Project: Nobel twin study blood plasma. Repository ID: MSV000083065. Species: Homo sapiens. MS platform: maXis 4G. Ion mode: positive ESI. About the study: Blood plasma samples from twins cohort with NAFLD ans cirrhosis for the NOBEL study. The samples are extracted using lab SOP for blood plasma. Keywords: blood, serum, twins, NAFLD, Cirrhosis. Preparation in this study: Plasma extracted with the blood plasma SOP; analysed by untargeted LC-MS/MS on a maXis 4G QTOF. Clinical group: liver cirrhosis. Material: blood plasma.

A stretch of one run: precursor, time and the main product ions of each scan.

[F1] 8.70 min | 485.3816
83.0842	70
133.1039	81
163.1091	72
199.1462	64
205.1415	61
223.1254	54
293.2142	63
293.2518	58
337.2056	63
403.3542	74
413.3410	87
447.3582	77
465.3533	65
479.3282	100

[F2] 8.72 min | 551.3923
178.1512	25
179.0142	20
296.2122	20
333.2380	35
339.2245	26
393.3130	20
431.4915	26
475.1706	22
478.3216	33
515.3870	30
527.9904	38
535.4022	26
549.3710	25
551.3985	100

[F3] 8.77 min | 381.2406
113.1322	4
147.0020	8
159.1146	5
184.0770	4
189.1593	4
217.1398	5
219.1729	5
252.1878	6
297.1719	4
331.9768	4
340.1859	5
366.7779	4
370.8096	6
381.2419	100

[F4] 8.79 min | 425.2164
86.0939	6
123.1151	8
135.0804	4
171.1255	5
191.1779	4
339.2137	10
343.1938	10
344.1972	9
361.2065	8
362.4218	5
365.1996	6
367.1894	21
422.7574	7
425.2140	100

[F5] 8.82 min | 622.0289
162.9519	4
165.0891	6
184.0710	5
204.9751	6
212.9188	5
248.9342	4
254.9248	5
268.9258	4
393.9703	11
412.8189	5
415.9710	5
540.0112	13
611.4039	4
622.0291	100

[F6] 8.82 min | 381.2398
109.1022	8
118.9734	6
120.0633	4
160.0952	5
184.0693	4
204.1776	4
209.0287	4
249.9208	4
262.2519	5
323.2073	4
372.7788	5
379.2594	4
379.3115	8
381.2426	100

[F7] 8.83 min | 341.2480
107.0878	20
128.0586	22
137.1311	21
169.1081	15
181.0901	15
184.0745	15
185.0953	15
185.1324	22
189.1593	14
241.1591	15
256.8636	15
274.9618	20
310.2244	20
341.2521	100

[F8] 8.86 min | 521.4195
81.0712	17
105.0712	14
109.0984	17
123.1180	18
137.0956	9
161.1308	9
184.0731	35
207.1728	17
347.2906	16
348.2965	19
478.3329	11
501.3880	11
519.2695	11
521.4213	100

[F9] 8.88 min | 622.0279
165.0868	6
186.9607	5
228.9052	7
246.9163	5
274.9330	4
287.9430	8
353.9564	5
393.9713	6
475.9912	6
540.0057	17
559.3617	6
583.3848	6
619.4365	5
622.0303	100

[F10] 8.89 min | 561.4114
104.1046	37
184.0297	18
184.0712	20
321.2024	16
397.7480	12
482.2298	13
504.3326	16
541.3458	12
543.4022	17
544.4210	12
546.8286	14
559.1337	15
559.3934	18
561.4098	100

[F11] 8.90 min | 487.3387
122.1051	10
211.1551	16
213.1285	10
241.1654	16
312.9314	11
325.2903	12
337.2032	19
396.1614	12
409.2874	17
424.2706	11
449.3675	11
471.3392	10
485.3297	99
487.3423	100

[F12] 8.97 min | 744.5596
124.9985	6
146.9771	2
184.0733	100
185.0775	9
186.0778	3
616.9409	2
744.5577	22

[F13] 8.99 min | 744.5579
125.0020	4
184.0732	100
184.1247	2
185.0734	9
186.0783	3
209.0520	2
357.2360	2
482.3324	2
517.3838	3
744.5539	24

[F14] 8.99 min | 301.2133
119.0876	8
129.0672	6
133.0981	6
187.1449	15
207.1409	7
215.1407	7
223.1627	6
237.1507	10
263.2345	9
270.0775	7
283.2575	9
287.2396	6
297.9966	6
301.2159	100

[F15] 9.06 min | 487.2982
81.0668	7
243.0719	10
263.0473	52
277.2184	8
319.1115	62
320.1145	14
375.1709	100
376.1708	26
431.2366	39
432.2390	13
449.3686	7
467.3744	10
485.3311	9
487.3011	52

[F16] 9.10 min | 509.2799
105.0715	2
184.0784	2
250.1895	2
294.2348	2
339.2530	10
340.2564	2
375.2523	2
453.2188	8
473.3537	3
475.3756	3
491.3786	3
494.3683	2
507.3672	40
509.2809	100

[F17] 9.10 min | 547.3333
263.0480	60
264.0485	6
319.1072	40
320.1100	9
375.1713	86
376.1753	15
431.2364	31
432.2412	10
487.2976	100
488.3034	40
509.2830	23
509.3403	4
510.2787	4
545.3605	4

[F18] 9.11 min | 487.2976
263.0459	64
263.2370	6
264.0496	6
281.2523	9
299.2585	4
319.1097	41
320.1137	8
375.1719	92
376.1744	31
431.2340	100
432.2385	31
433.2412	7
485.3375	5
487.2988	98

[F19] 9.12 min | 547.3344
117.9588	5
263.0452	70
264.0466	4
319.1078	45
320.1098	13
375.1723	100
376.1748	33
377.1755	5
431.2355	50
432.2349	12
487.2976	92
488.3022	31
489.3050	5
509.2776	27

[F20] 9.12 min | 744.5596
86.0959	2
184.0733	100
185.0770	7

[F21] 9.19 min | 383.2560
79.0533	16
81.0299	13
145.0091	16
184.0698	35
232.1737	14
237.2384	13
245.0934	13
253.1061	12
263.1311	12
279.0452	14
317.2003	22
345.2813	23
349.3136	16
383.2556	100

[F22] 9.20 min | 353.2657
183.0541	5
184.0726	23
195.1193	7
223.0925	5
264.2745	17
290.0981	5
305.2419	5
309.6619	6
321.9348	5
331.3003	16
332.3047	8
343.2933	6
351.2700	5
353.2675	100

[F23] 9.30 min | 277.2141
79.0516	10
123.1157	12
149.0184	13
161.1324	10
164.1249	14
225.0835	7
229.9983	10
233.1291	9
264.0870	8
274.0542	5
275.2742	15
277.2158	100

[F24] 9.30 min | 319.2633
83.0847	21
111.1151	15
121.1073	13
122.1030	16
163.1500	24
177.1671	23
197.1117	13
203.1724	14
207.1810	22
250.1831	24
263.2076	13
298.1379	13
317.1960	14
319.2655	100

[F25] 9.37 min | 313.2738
85.0997	6
95.0860	3
97.0994	2
145.0146	2
186.2230	3
219.2090	2
239.2378	3
272.1913	2
274.1494	2
292.1645	2
302.8871	2
311.2310	2
311.3056	16
313.2748	100

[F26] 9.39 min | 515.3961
112.0284	13
133.1002	10
223.0491	21
231.1445	20
289.1781	10
313.2055	10
314.2200	9
331.2122	12
350.2602	100
350.7511	15
351.2551	11
359.2627	11
359.7678	10
513.3519	41

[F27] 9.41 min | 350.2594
104.1060	30
165.0516	34
169.0503	30
184.0740	77
229.0573	30
230.1422	53
264.2639	100
267.1597	34
304.8972	35
313.2096	31
313.2750	30
331.2230	54
343.2834	38
343.7791	36

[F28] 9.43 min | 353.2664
77.0042	8
124.0862	6
125.0041	14
141.1351	6
184.0726	66
203.1798	7
264.2709	15
265.1383	7
313.2644	6
313.3141	10
329.1594	11
331.3036	16
351.2308	100
353.2636	65

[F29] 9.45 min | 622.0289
184.0704	6
227.9319	4
230.9182	4
265.9412	5
269.9357	6
289.9424	6
309.9500	5
329.9582	8
332.9330	5
351.9574	8
367.1992	4
413.9834	10
558.0139	5
622.0272	100

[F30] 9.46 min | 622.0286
140.0722	5
184.0732	9
227.9295	5
243.9382	6
247.9384	7
274.9358	6
287.9451	5
309.9525	5
413.9763	5
477.9853	8
478.3305	5
526.7247	4
540.0045	13
622.0299	100

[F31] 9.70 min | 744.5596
86.0962	4
124.9984	11
184.0739	100
185.0770	6
744.5613	18

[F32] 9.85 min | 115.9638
108.0670	15
113.0841	9
115.9647	100

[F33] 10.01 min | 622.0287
79.0548	5
147.9934	5
184.0763	15
208.9256	8
227.9278	16
229.9217	7
246.9209	6
274.9309	9
287.9455	8
309.9592	6
539.9959	9
583.3961	7
619.4789	7
622.0264	100

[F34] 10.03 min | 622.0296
184.0729	7
227.9256	6
245.9328	6
274.9323	4
287.9400	4
365.1884	3
391.9704	6
405.3275	5
455.9936	3
540.0002	11
561.4109	4
603.4810	4
620.4363	4
622.0259	100

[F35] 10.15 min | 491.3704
83.0866	3
133.0977	2
135.1155	3
139.0701	2
179.1430	5
215.1798	2
301.2111	3
302.2155	3
378.2781	3
387.2909	3
475.3800	6
476.3891	3
489.3547	16
491.3703	100

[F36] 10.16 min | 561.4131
135.0438	3
191.0104	3
213.9318	3
280.2101	3
294.2519	3
337.2411	3
339.2703	3
407.3334	4
478.3214	4
543.4008	6
558.4061	3
559.1364	5
559.4140	5
561.4156	100

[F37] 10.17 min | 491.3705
132.9774	3
133.1032	4
213.0390	3
322.2458	3
419.7523	3
431.3868	3
439.3583	6
457.3681	4
459.3822	3
475.3764	5
476.3781	6
477.3944	5
489.3567	44
491.3739	100

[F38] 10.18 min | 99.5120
78.9983	36
88.0017	60
90.5068	68
97.0104	57
99.5121	100

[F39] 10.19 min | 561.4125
119.0178	1
337.2313	2
378.1708	1
475.2877	1
523.4227	1
525.3014	1
543.3946	2
543.4276	2
544.4108	1
558.3843	1
559.1344	2
559.3220	1
559.4031	2
561.4154	100

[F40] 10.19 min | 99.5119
78.9979	33
80.9957	25
88.0048	100
97.0096	76

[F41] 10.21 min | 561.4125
133.0997	1
135.1128	2
137.0553	1
170.9969	1
184.0729	1
217.1582	1
487.4388	1
525.3135	2
525.4176	1
543.4111	1
558.4541	1
559.1356	2
559.3951	4
561.4140	100

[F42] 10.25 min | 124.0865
83.0569	7
124.0857	100

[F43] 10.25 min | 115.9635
92.9457	12
115.9632	100

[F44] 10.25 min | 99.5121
90.5069	15
97.0078	54
98.0082	19
99.5116	100

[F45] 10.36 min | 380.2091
83.8812	22
104.1099	30
106.0282	23
125.0243	24
169.0136	29
183.0341	29
185.0136	36
188.9995	23
210.2097	23
221.1585	22
338.3605	59
339.1783	35
357.1905	100
359.1952	41

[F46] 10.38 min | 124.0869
96.0826	3
124.0866	100

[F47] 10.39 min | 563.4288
109.1020	1
247.1634	9
248.1772	2
283.1898	2
339.1819	2
339.2027	2
339.2503	62
340.2545	16
387.2763	4
388.2628	2
478.3301	1
547.4419	1
561.4114	16
563.4294	100

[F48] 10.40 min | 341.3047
79.0217	4
81.0620	4
85.1001	11
95.0825	4
139.1166	4
169.0289	5
174.9915	5
184.0766	8
273.2635	4
285.2783	5
302.1953	5
339.2235	6
339.3385	6
341.3056	100

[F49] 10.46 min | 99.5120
78.9939	14
83.9957	17
84.0614	7
88.0041	23
97.0097	100
97.0973	13
98.0083	16

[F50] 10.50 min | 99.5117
78.9992	14
83.9932	13
88.0041	100
91.9871	18
97.0083	76

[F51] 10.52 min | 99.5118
88.0052	18
97.0090	100
99.5127	30

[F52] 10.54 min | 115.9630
92.9469	15
99.0442	8
102.9401	10
115.9638	100

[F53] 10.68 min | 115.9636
87.9364	3
115.9639	100

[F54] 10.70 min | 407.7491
86.0957	37
163.0163	17
184.0735	51
185.0779	22
189.0061	27
198.9995	18
203.0208	23
334.1674	26
337.1692	100
338.1686	17
339.1624	27
341.1637	15
405.2665	18
407.7483	25

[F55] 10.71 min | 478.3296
97.0649	17
133.1035	20
151.1493	22
159.1175	14
172.9146	15
173.1306	25
245.2248	14
271.2475	15
329.2796	16
339.1296	15
412.2694	22
416.7888	15
448.7321	16
478.3327	100

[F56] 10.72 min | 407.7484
86.0939	32
124.9966	28
163.0127	35
170.9958	13
174.9920	14
184.0718	39
225.0428	17
227.0378	12
239.0598	17
337.1697	100
338.1723	19
339.1643	53
340.1657	13
407.7485	44

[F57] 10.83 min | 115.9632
92.9494	6
115.9633	100

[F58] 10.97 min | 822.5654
86.0950	4
125.0012	4
146.9798	3
184.0724	100
185.0765	11
804.5602	22
805.5535	7
806.5720	3
820.5500	5
820.6031	5
822.5656	7

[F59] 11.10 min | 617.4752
163.1476	2
199.8855	3
212.9122	2
225.1154	3
341.2604	3
350.9497	2
415.9651	3
455.9928	4
540.0124	4
553.3263	3
602.4567	2
603.5181	2
615.4599	44
617.4775	100

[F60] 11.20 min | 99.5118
78.9990	52
88.0035	82
97.0100	100
98.0063	32

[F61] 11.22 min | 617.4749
190.9996	2
215.0331	2
227.9300	3
248.9129	3
288.0013	2
296.1101	2
337.2354	11
339.2508	11
419.0745	2
457.9908	3
539.9963	4
615.3205	2
615.4567	11
617.4774	100

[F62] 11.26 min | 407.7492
86.0967	40
124.9980	32
163.0148	35
166.0635	20
172.9901	17
181.0239	16
184.0717	53
189.0024	23
239.0581	19
336.1510	18
337.1679	100
338.1754	24
339.1588	42
405.3690	21

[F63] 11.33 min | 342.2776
87.0981	17
128.9617	10
136.1172	8
158.9784	7
172.9899	10
184.0729	100
241.1194	11
262.2494	45
263.2575	10
264.2618	9
277.2149	7
277.2885	8
295.2515	6
325.2566	8

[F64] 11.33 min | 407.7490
124.9990	24
140.9835	20
143.0094	26
163.0160	39
181.0521	20
184.0752	88
189.0051	29
195.0714	18
199.0259	20
202.9994	19
334.1673	33
337.1683	100
339.1620	42
407.7474	24

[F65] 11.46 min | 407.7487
86.0962	21
125.0008	27
163.0155	26
183.0489	13
184.0734	100
185.0284	13
185.0781	17
189.0027	18
203.0204	13
225.0425	18
258.0027	12
337.1665	77
339.1626	49
340.1680	19

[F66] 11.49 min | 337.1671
95.0833	58
109.1007	75
153.0241	81
162.9017	61
164.9953	58
165.0546	58
170.9947	84
195.0518	58
205.0275	70
239.8370	72
281.0956	56
295.1505	68
307.1822	86
321.3183	100

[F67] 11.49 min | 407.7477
86.0935	28
97.1033	20
124.9999	42
140.9868	23
163.0167	61
184.0736	100
185.0126	22
189.0072	43
191.0023	19
239.0575	34
334.1706	24
337.1693	76
338.1692	19
407.7513	43

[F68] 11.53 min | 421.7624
86.0966	55
124.9964	27
154.9922	17
163.0158	30
170.9946	20
172.9868	20
184.0715	88
192.9998	19
225.0399	17
334.1655	24
337.1658	100
338.1711	31
339.1654	57
340.1657	22

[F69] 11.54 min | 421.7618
86.0958	24
124.9970	20
170.9924	21
174.9888	26
184.0726	59
184.9875	18
185.0105	21
189.0053	17
203.0196	16
209.0858	19
334.1626	25
337.1671	100
338.1729	24
339.1606	16

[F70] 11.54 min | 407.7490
86.0972	27
124.9999	33
140.9819	12
152.9893	10
166.0622	11
174.9875	14
181.0280	17
184.0712	59
226.0493	10
264.2574	13
337.1663	100
338.1707	20
339.1607	19
407.7518	12

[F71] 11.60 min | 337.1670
123.0800	38
159.1658	34
167.1825	26
185.0734	33
202.0074	38
210.0209	35
223.0262	27
226.2218	34
233.0538	29
250.2609	94
253.0554	47
284.2928	81
285.2979	34
337.1655	100

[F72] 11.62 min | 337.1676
116.1087	39
139.1485	32
142.1245	34
156.1264	34
184.0563	62
184.0770	98
188.0898	52
203.0204	95
237.0433	42
239.0977	44
250.2547	35
284.2956	69
294.0874	39
337.1657	100

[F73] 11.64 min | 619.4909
184.0754	2
212.9186	2
269.9326	2
321.2375	2
337.2368	2
339.2502	42
340.1835	2
340.2577	9
341.2569	2
477.9875	2
540.0086	4
558.0181	2
617.4739	9
619.4929	100

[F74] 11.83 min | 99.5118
78.9986	5
88.0039	80
89.0023	21
93.0009	7
97.0089	100
98.0055	8

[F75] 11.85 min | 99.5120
78.9989	7
79.9970	5
83.9987	7
88.0034	38
89.0028	7
93.0036	6
97.0092	100
98.0073	27

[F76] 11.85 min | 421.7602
86.0951	49
124.9966	29
140.9847	18
163.0147	56
184.0732	100
185.0085	17
189.0032	25
192.9962	16
258.0090	17
267.0860	23
337.1635	87
338.1774	25
339.1649	20
363.1825	20

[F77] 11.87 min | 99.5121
79.0018	19
88.0050	92
93.1021	6
93.9992	16
97.0104	100

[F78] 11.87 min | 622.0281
245.9400	6
267.9443	8
269.9348	10
289.9428	8
311.9535	9
331.9446	8
339.2529	32
340.2542	17
393.9721	10
540.0057	15
619.4922	100
620.3988	6
620.4933	50
622.0299	92

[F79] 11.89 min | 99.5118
78.9989	45
88.0044	100
89.0042	15
97.0109	56
98.0041	13

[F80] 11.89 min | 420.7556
86.0950	65
124.9984	83
174.9885	38
181.0253	41
183.0297	27
184.0725	100
337.1702	67
338.1697	56
339.1605	44
360.1821	24
361.1580	25
363.1836	46
365.1820	26
419.2545	27

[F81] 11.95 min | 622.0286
137.1023	5
248.9158	4
267.9414	5
274.9279	6
275.9334	5
290.9350	4
332.9564	4
337.2448	9
339.2499	25
540.0045	10
618.4991	6
619.4904	89
620.4899	28
622.0289	100

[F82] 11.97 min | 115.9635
92.9479	11
115.9641	100

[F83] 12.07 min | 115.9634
92.9488	6
115.9633	100

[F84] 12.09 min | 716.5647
86.0928	3
125.0018	8
184.0740	100
254.2373	2
264.2760	10
437.0061	2
506.4937	3
518.4948	2
698.5552	5
716.5612	16

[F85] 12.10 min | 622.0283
227.9221	6
243.9409	6
267.9429	8
274.9284	7
287.9439	7
289.9422	9
339.2500	41
340.2534	9
413.9782	8
477.9986	8
539.9980	15
619.4969	54
620.5063	41
622.0327	100

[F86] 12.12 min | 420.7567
86.0966	100
95.0836	22
125.0000	57
143.0019	32
163.0166	25
170.9906	25
174.9899	46
184.0767	80
191.0023	22
201.0046	34
337.1649	60
339.1654	42
363.1805	33
365.1798	26

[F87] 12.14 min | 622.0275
229.9225	5
269.9413	6
288.9222	5
309.9686	4
332.9388	4
339.2478	14
340.2545	5
455.9933	5
477.9868	7
540.0099	10
558.0118	9
619.4914	55
620.4949	28
622.0300	100

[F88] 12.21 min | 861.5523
149.0582	23
163.1105	92
184.0719	80
219.1741	44
415.1779	100
416.1798	19
471.2332	68
527.2991	89
528.3021	31
581.2394	21
637.2936	26
675.3457	31
693.3614	24
749.4287	21

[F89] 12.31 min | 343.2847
126.0794	10
184.0752	100
222.1071	12
247.2362	10
251.1496	9
263.2614	13
264.1250	9
264.2711	23
265.2795	11
269.0983	11
285.2727	16
289.1825	9
309.2863	13
326.0970	10

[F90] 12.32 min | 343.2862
81.0699	5
82.0635	6
85.1006	10
86.1060	5
125.0001	12
141.1315	6
175.0575	5
184.0730	100
185.0805	8
256.2642	6
257.2726	10
264.2230	6
264.2665	43
265.2682	11

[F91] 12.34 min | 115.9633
92.9485	11
115.9646	100
